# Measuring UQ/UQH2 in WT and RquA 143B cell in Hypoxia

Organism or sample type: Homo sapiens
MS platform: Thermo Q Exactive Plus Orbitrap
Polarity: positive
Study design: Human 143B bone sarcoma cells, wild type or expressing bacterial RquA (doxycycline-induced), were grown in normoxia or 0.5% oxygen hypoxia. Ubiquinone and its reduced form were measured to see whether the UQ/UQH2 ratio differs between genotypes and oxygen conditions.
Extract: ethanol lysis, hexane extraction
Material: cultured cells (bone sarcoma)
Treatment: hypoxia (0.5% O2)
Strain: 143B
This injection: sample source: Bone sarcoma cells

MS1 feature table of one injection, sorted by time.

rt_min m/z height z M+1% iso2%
0.16 768.045 4.5e4 - - -
0.16 652.542 4.4e4 - - -
0.16 772.076 8.6e4 - - -
0.17 848.675 8.8e4 - - -
0.17 741.550 5.9e4 - - -
0.17 631.625 4.2e4 - - -
0.17 791.569 7.3e4 - - -
0.17 734.301 6.9e4 - - -
0.17 892.679 6.9e4 1 64 -
0.17 782.050 4.3e4 - - -
0.17 760.056 7.4e4 - - -
0.18 783.053 4.8e4 - - -
0.18 887.550 9.2e4 - - -
0.18 849.658 5.3e4 - - -
0.18 629.546 4.2e4 - - -
0.19 738.553 6.6e4 - - -
0.19 880.590 6.1e4 - - -
0.19 902.557 5.0e4 - - -
0.19 845.544 6.1e4 - - -
0.19 804.680 5.3e4 - - -
0.19 785.081 4.6e4 - - -
0.19 729.542 3.7e4 - - -
0.19 862.494 4.2e4 - - -
0.19 877.547 3.7e4 - - -
0.20 765.599 6.5e4 - - -
0.20 894.688 4.4e4 - - -
0.20 616.637 4.0e4 - - -
0.20 887.543 9.6e4 1 60 -
0.20 804.546 9.0e4 - - -
0.20 793.066 8.9e4 - - -
0.20 778.555 8.3e4 - - -
0.20 738.546 6.4e4 - - -
0.20 901.514 4.6e4 - - -
0.20 786.123 4.5e4 - - -
0.20 791.572 6.9e4 - - -
0.20 629.543 3.8e4 - - -
0.21 849.670 4.0e4 - - -
0.21 853.684 3.7e4 - - -
0.21 777.570 1.1e5 - - -
0.21 665.458 5.5e4 - - -
0.21 681.502 3.7e4 - - -
0.22 827.682 7.9e4 - - -
0.22 846.524 6.3e4 - - -
0.22 702.536 5.9e4 - - -
0.22 783.050 4.1e4 - - -
0.22 846.652 5.5e4 - - -
0.22 741.557 4.7e4 - - -
0.22 767.055 4.5e4 - - -
0.22 786.123 4.2e4 - - -
0.22 905.595 3.9e4 - - -
0.22 871.551 3.9e4 - - -
0.22 796.072 5.5e4 - - -
0.23 863.661 8.5e4 - - -
0.23 787.372 7.6e4 - - -
0.23 817.710 1.8e5 - - -
0.23 876.548 7.6e4 - - -
0.23 843.695 6.2e4 - - -
0.23 759.065 4.2e4 - - -
0.23 760.958 1.0e5 - - -
0.23 848.652 9.2e4 1 63 -
0.23 846.665 4.2e4 - - -
0.23 844.537 1.1e5 - - -
0.23 691.538 6.6e4 - - -
0.23 782.060 4.3e4 - - -
0.24 768.043 4.2e4 - - -
0.24 738.543 5.9e4 - - -
0.24 804.555 8.8e4 - - -
0.24 850.537 4.7e4 - - -
0.24 778.566 8.6e4 - - -
0.25 901.518 4.7e4 - - -
0.25 741.551 4.1e4 - - -
0.25 684.208 3.9e4 - - -
0.25 791.570 8.9e4 - - -
0.25 690.534 1.1e5 - - -
0.25 888.539 6.7e4 - - -
0.25 734.301 6.0e4 - - -
0.25 662.519 5.5e4 - - -
0.25 765.605 5.1e4 - - -
0.25 871.698 4.9e4 - - -
0.25 794.060 6.1e4 - - -
0.26 886.513 1.0e5 - - -
0.26 905.598 3.8e4 - - -
0.26 613.614 1.5e5 - - -
0.26 885.545 5.9e4 - - -
0.26 616.635 5.4e4 - - -
0.27 746.386 8.6e4 - - -
0.27 806.071 4.4e4 - - -
0.27 887.552 1.2e5 - - -
0.27 843.690 7.1e4 - - -
0.27 739.540 4.3e4 - - -
0.27 789.052 7.4e4 - - -
0.27 845.536 6.8e4 - - -
0.27 849.661 5.8e4 - - -
0.27 691.543 5.4e4 - - -
0.27 610.186 4.3e4 - - -
0.27 653.553 4.3e4 - - -
0.27 787.487 1.0e5 - - -
0.27 841.705 6.7e4 - - -
0.27 738.548 7.9e4 - - -
0.27 870.546 5.5e4 - - -
0.27 850.520 4.6e4 - - -
0.27 662.516 4.1e4 - - -
0.28 856.579 4.8e4 - - -
0.28 631.624 4.4e4 - - -
0.28 863.657 7.9e4 - - -
0.28 880.589 5.6e4 - - -
0.28 782.056 4.9e4 - - -
0.28 786.122 4.0e4 - - -
0.28 767.053 4.5e4 - - -
0.28 735.474 4.5e4 - - -
0.28 609.521 3.9e4 - - -
0.28 807.589 9.4e4 - - -
0.28 702.537 5.8e4 - - -
0.28 775.037 5.7e4 - - -
0.28 768.048 5.0e4 - - -
0.28 741.548 4.5e4 - - -
0.29 902.557 5.6e4 - - -
0.29 850.537 4.7e4 - - -
0.29 846.654 5.4e4 - - -
0.29 901.513 4.7e4 - - -
0.29 738.538 7.9e4 - - -
0.30 841.697 6.1e4 - - -
0.30 795.063 5.1e4 - - -
0.30 717.550 9.9e4 - - -
0.30 794.063 6.8e4 - - -
0.30 846.665 4.3e4 - - -
0.31 787.303 8.1e4 - - -
0.31 849.665 5.2e4 - - -
0.31 796.071 5.4e4 - - -
0.31 850.526 4.8e4 - - -
0.32 616.636 5.0e4 - - -
0.32 847.527 5.0e4 - - -
0.32 739.548 3.9e4 - - -
0.32 863.676 6.8e4 - - -
0.32 789.052 6.8e4 1 43 -
0.32 775.036 5.1e4 - - -
0.32 717.528 8.5e4 - - -
0.32 888.549 7.7e4 - - -
0.32 787.064 5.6e4 - - -
0.32 815.074 3.7e4 - - -
0.32 791.570 7.3e4 - - -
0.32 796.060 5.9e4 - - -
0.32 783.051 4.9e4 - - -
0.33 631.625 4.0e4 - - -
0.33 626.524 3.8e4 - - -
0.33 805.557 5.9e4 - - -
0.33 786.122 4.5e4 - - -
0.33 774.049 4.2e4 - - -
0.33 741.541 3.8e4 - - -
0.33 827.683 9.4e4 - - -
0.33 760.957 9.3e4 - - -
0.33 604.532 7.7e4 - - -
0.33 853.680 4.7e4 - - -
0.33 894.690 4.1e4 - - -
0.33 841.702 6.0e4 - - -
0.33 843.711 6.7e4 - - -
0.33 846.655 6.2e4 - - -
0.34 805.556 7.1e4 - - -
0.34 795.066 5.9e4 - - -
0.34 746.386 5.8e4 - - -
0.34 787.371 5.7e4 - - -
0.34 734.300 5.3e4 - - -
0.34 806.069 4.1e4 - - -
0.34 780.054 1.0e5 - - -
0.34 850.521 5.5e4 - - -
0.34 877.543 4.5e4 - - -
0.34 873.522 3.7e4 - - -
0.34 741.553 3.8e4 - - -
0.35 856.580 5.1e4 - - -
0.35 905.590 5.8e4 - - -
0.35 606.551 5.1e4 - - -
0.35 905.599 3.9e4 - - -
0.36 680.501 8.7e4 - - -
0.36 631.623 3.9e4 - - -
0.36 888.547 7.6e4 - - -
0.36 902.552 5.2e4 - - -
0.36 885.544 4.8e4 - - -
0.36 774.049 4.4e4 - - -
0.36 863.506 4.0e4 - - -
0.36 717.555 8.2e4 - - -
0.36 880.588 6.3e4 - - -
0.36 794.059 7.0e4 - - -
0.36 765.601 6.3e4 - - -
0.36 849.663 4.6e4 - - -
0.36 786.118 4.5e4 - - -
0.36 684.207 4.4e4 - - -
0.36 817.693 1.7e5 - - -
0.36 782.063 4.8e4 - - -
0.37 767.051 5.3e4 - - -
0.37 778.560 8.9e4 - - -
0.37 847.527 5.5e4 - - -
0.37 894.687 4.2e4 - - -
0.37 768.045 5.4e4 - - -
0.37 889.537 4.6e4 - - -
0.37 786.998 4.3e4 - - -
0.37 637.501 3.9e4 - - -
0.37 806.066 3.8e4 - - -
0.37 844.533 1.1e5 - - -
0.37 826.679 1.1e5 - - -
0.37 807.582 1.0e5 - - -
0.38 777.547 1.3e5 - - -
0.38 782.057 5.6e4 - - -
0.38 787.063 4.3e4 - - -
0.39 826.672 1.2e5 - - -
0.39 746.386 5.0e4 - - -
0.39 633.639 3.7e4 - - -
0.39 772.075 5.2e4 - - -
0.39 690.537 8.3e4 - - -
0.39 791.622 7.7e4 - - -
0.39 746.326 7.4e4 - - -
0.39 846.650 5.7e4 - - -
0.39 833.585 5.1e4 - - -
0.39 859.535 4.1e4 - - -
0.39 863.520 6.4e4 - - -
0.39 717.538 7.6e4 - - -
0.39 805.558 6.5e4 - - -
0.39 905.587 6.0e4 - - -
0.40 783.051 5.7e4 - - -
0.40 786.367 1.6e5 - - -
0.40 850.520 5.9e4 - - -
0.40 901.516 4.5e4 - - -
0.40 714.536 3.8e4 - - -
0.40 787.302 7.0e4 - - -
0.40 796.065 6.3e4 - - -
0.40 849.653 4.8e4 - - -
0.41 843.690 6.6e4 - - -
0.41 887.550 1.6e5 - - -
0.41 717.550 7.4e4 - - -
0.41 846.666 6.3e4 - - -
0.41 629.545 6.0e4 - - -
0.41 788.050 1.4e5 - - -
0.41 864.500 3.8e4 - - -
0.41 888.536 9.1e4 - - -
0.41 765.607 6.6e4 - - -
0.41 775.034 6.2e4 - - -
0.41 846.522 1.1e5 - - -
0.41 876.548 6.9e4 - - -
0.42 803.042 4.4e4 - - -
0.42 795.062 5.3e4 - - -
0.42 877.536 4.7e4 - - -
0.42 873.519 4.2e4 - - -
0.42 740.545 8.5e4 - - -
0.42 850.505 6.2e4 - - -
0.42 845.535 5.6e4 - - -
0.42 787.000 4.6e4 - - -
0.42 787.061 4.4e4 - - -
0.42 866.506 3.9e4 - - -
0.42 806.064 5.3e4 - - -
0.43 801.049 1.3e5 - - -
0.43 604.539 7.3e4 - - -
0.43 887.545 1.4e5 - - -
0.43 886.518 1.5e5 - - -
0.43 888.528 1.0e5 - - -
0.43 862.508 1.0e5 1 69 -
0.43 902.550 4.9e4 - - -
0.43 844.682 8.3e4 - - -
0.43 796.071 4.5e4 - - -
0.43 790.049 3.9e4 - - -
0.44 795.063 5.1e4 - - -
0.44 851.674 1.4e5 - - -
0.44 815.069 4.9e4 - - -
0.44 871.696 6.0e4 - - -
0.44 832.581 1.0e5 - - -
0.45 631.624 4.9e4 - - -
0.45 611.598 6.0e4 - - -
0.45 640.636 5.4e4 - - -
0.45 600.611 5.2e4 - - -
0.46 849.663 7.6e4 - - -
0.46 740.540 8.8e4 - - -
0.46 691.540 5.4e4 - - -
0.46 833.583 5.2e4 - - -
0.46 894.686 4.4e4 - - -
0.46 844.676 1.2e5 - - -
0.46 778.553 1.3e5 - - -
0.46 761.214 1.1e5 - - -
0.46 841.698 9.0e4 - - -
0.46 761.040 8.5e4 - - -
0.46 849.655 8.0e4 - - -
0.46 609.519 4.3e4 - - -
0.46 865.653 1.6e5 - - -
0.46 761.819 1.3e5 - - -
0.46 791.624 1.0e5 - - -
0.46 708.556 8.8e4 - - -
0.46 680.502 7.5e4 - - -
0.46 853.677 7.0e4 - - -
0.46 702.540 7.0e4 - - -
0.46 890.683 5.0e4 - - -
0.46 637.501 4.8e4 - - -
0.47 848.668 1.6e5 - - -
0.47 920.709 7.0e4 - - -
0.47 728.543 6.9e4 - - -
0.47 880.592 4.4e4 - - -
0.47 753.552 1.4e5 - - -
0.47 867.664 1.1e5 - - -
0.47 757.569 1.0e5 - - -
0.47 863.669 1.5e5 - - -
0.47 651.533 1.4e5 - - -
0.47 717.552 1.1e5 - - -
0.47 739.546 1.0e5 - - -
0.47 892.675 8.9e4 - - -
0.47 611.601 7.2e4 - - -
0.47 634.645 7.0e4 - - -
0.47 640.637 6.7e4 - - -
0.47 847.653 6.2e4 - - -
0.47 628.628 5.9e4 - - -
0.47 616.638 1.1e5 1 52 -
0.47 631.623 8.5e4 - - -
0.47 642.658 6.6e4 - - -
0.48 786.902 1.7e5 1 48 -
0.48 856.582 9.1e4 - - -
0.48 830.695 5.4e4 - - -
0.48 777.545 1.8e5 - - -
0.48 828.686 1.6e5 - - -
0.48 760.956 1.4e5 - - -
0.48 653.423 4.4e4 - - -
0.48 845.679 1.5e5 - - -
0.48 871.691 9.4e4 - - -
0.48 701.527 1.5e5 - - -
0.48 846.648 1.4e5 - - -
0.48 852.675 1.2e5 1 41 -
0.48 778.565 9.2e4 - - -
0.48 696.440 6.7e4 - - -
0.48 893.673 5.8e4 1 83 -
0.48 786.366 1.6e5 - - -
0.48 652.412 1.3e5 - - -
0.48 636.498 1.0e5 - - -
0.48 804.673 7.8e4 - - -
0.49 868.672 8.7e4 - - -
0.49 676.528 5.1e4 - - -
0.49 778.555 9.0e4 - - -
0.49 765.602 7.5e4 - - -
0.49 734.299 5.7e4 - - -
0.49 805.550 5.3e4 - - -
0.49 833.585 5.2e4 - - -
0.49 652.540 7.6e4 - - -
0.49 662.515 6.8e4 - - -
0.49 745.732 3.9e4 - - -
0.49 773.064 4.6e4 - - -
0.49 850.516 4.4e4 - - -
0.50 863.510 6.7e4 - - -
0.50 889.522 5.4e4 - - -
0.50 814.063 5.0e4 - - -
0.50 772.075 4.2e4 - - -
0.50 684.206 3.7e4 - - -
0.50 789.048 9.1e4 - - -
0.50 701.532 8.8e4 - - -
0.50 857.577 4.7e4 - - -
0.50 604.539 7.4e4 - - -
0.50 783.053 4.4e4 - - -
0.50 846.507 4.5e4 - - -
0.50 877.539 3.9e4 - - -
0.51 804.553 7.2e4 - - -
0.51 611.597 5.1e4 - - -
0.51 600.610 4.6e4 - - -
0.51 664.458 1.5e5 - - -
0.51 648.460 8.4e4 - - -
0.51 767.052 4.2e4 - - -
0.51 633.635 5.2e4 - - -
0.51 794.055 6.0e4 - - -
0.51 604.535 8.4e4 - - -
0.51 806.061 3.7e4 - - -
0.52 862.481 1.2e5 1 75 -
0.52 863.649 7.6e4 - - -
0.52 803.051 6.1e4 - - -
0.52 772.074 5.9e4 - - -
0.52 807.569 1.2e5 - - -
0.52 793.063 6.0e4 - - -
0.52 846.519 5.9e4 - - -
0.52 885.549 4.8e4 - - -
0.52 765.603 4.5e4 - - -
0.52 803.540 4.2e4 - - -
0.52 865.509 4.2e4 1 81 -
0.52 815.073 4.0e4 - - -
0.52 861.497 1.1e5 - - -
0.52 848.648 9.2e4 - - -
0.52 844.681 8.4e4 - - -
0.52 888.535 1.1e5 1 65 -
0.52 761.956 4.2e4 - - -
0.52 843.700 7.7e4 - - -
0.52 849.512 4.2e4 - - -
0.52 785.079 4.2e4 - - -
0.53 849.662 6.1e4 - - -
0.53 890.518 5.1e4 - - -
0.53 851.502 4.0e4 - - -
0.53 828.688 9.8e4 - - -
0.53 846.509 4.2e4 - - -
0.54 852.483 6.8e4 - - -
0.54 848.670 8.8e4 - - -
0.54 791.621 7.2e4 - - -
0.54 846.647 7.2e4 - - -
0.54 856.579 6.3e4 - - -
0.54 863.676 9.6e4 - - -
0.54 653.551 5.4e4 - - -
0.54 865.648 9.3e4 - - -
0.54 631.625 5.3e4 - - -
0.55 840.661 1.2e5 - - -
0.55 787.303 7.3e4 - - -
0.55 843.715 6.7e4 - - -
0.55 760.957 8.9e4 - - -
0.55 633.639 4.4e4 - - -
